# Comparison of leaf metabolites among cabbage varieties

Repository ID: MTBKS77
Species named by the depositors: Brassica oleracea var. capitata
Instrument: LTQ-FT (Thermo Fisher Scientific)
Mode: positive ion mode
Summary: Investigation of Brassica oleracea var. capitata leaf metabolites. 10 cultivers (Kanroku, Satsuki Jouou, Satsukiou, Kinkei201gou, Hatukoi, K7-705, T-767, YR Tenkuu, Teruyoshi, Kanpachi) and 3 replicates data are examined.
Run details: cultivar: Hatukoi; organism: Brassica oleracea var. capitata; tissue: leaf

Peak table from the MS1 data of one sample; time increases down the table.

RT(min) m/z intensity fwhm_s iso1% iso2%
46.20 856.506 1.6e4 37 - -
46.20 718.547 1.2e4 24 - -
46.20 712.487 1.2e4 24 - -
46.20 1139.698 1.1e4 8 - -
46.20 700.500 9.7e3 38 - -
46.20 376.052 7.6e3 16 - -
46.26 308.000 2.6e4 8 - -
46.26 309.998 2.4e4 26 - -
46.26 756.516 1.2e4 111 - -
46.26 345.282 1.2e4 14 - -
46.30 327.271 2.6e4 57 - -
46.30 235.173 1.4e4 49 - -
46.30 818.915 1.3e4 49 - -
46.33 685.466 1.4e4 23 - -
46.33 747.519 9.1e3 12 - -
46.33 1119.769 8.8e3 33 - -
46.33 731.540 8.0e3 12 - -
46.36 470.357 1.5e4 27 - -
46.36 1134.748 1.4e4 53 - -
46.36 711.482 1.1e4 21 - -
46.39 480.157 1.4e4 55 - -
46.39 389.111 9.5e3 21 - -
46.39 1139.732 8.8e3 31 - -
46.43 308.000 2.7e4 10 - -
46.43 311.995 1.1e4 29 - -
46.46 338.342 1.9e4 57 - -
46.46 599.503 1.9e4 146 - -
46.46 819.417 8.1e3 16 - -
46.49 612.209 9.9e3 16 - -
46.49 709.449 7.9e3 57 - -
46.52 1132.740 4.4e4 624 73 -
46.52 1101.615 1.8e4 23 65 -
46.52 235.185 1.2e4 33 - -
46.52 687.465 1.1e4 33 - -
46.52 707.493 9.5e3 37 - -
46.55 249.206 1.4e4 33 - -
46.59 308.000 2.3e4 10 - -
46.59 757.520 8.6e3 50 - -
46.62 382.029 3.5e4 12 - -
46.62 378.018 1.0e4 8 - -
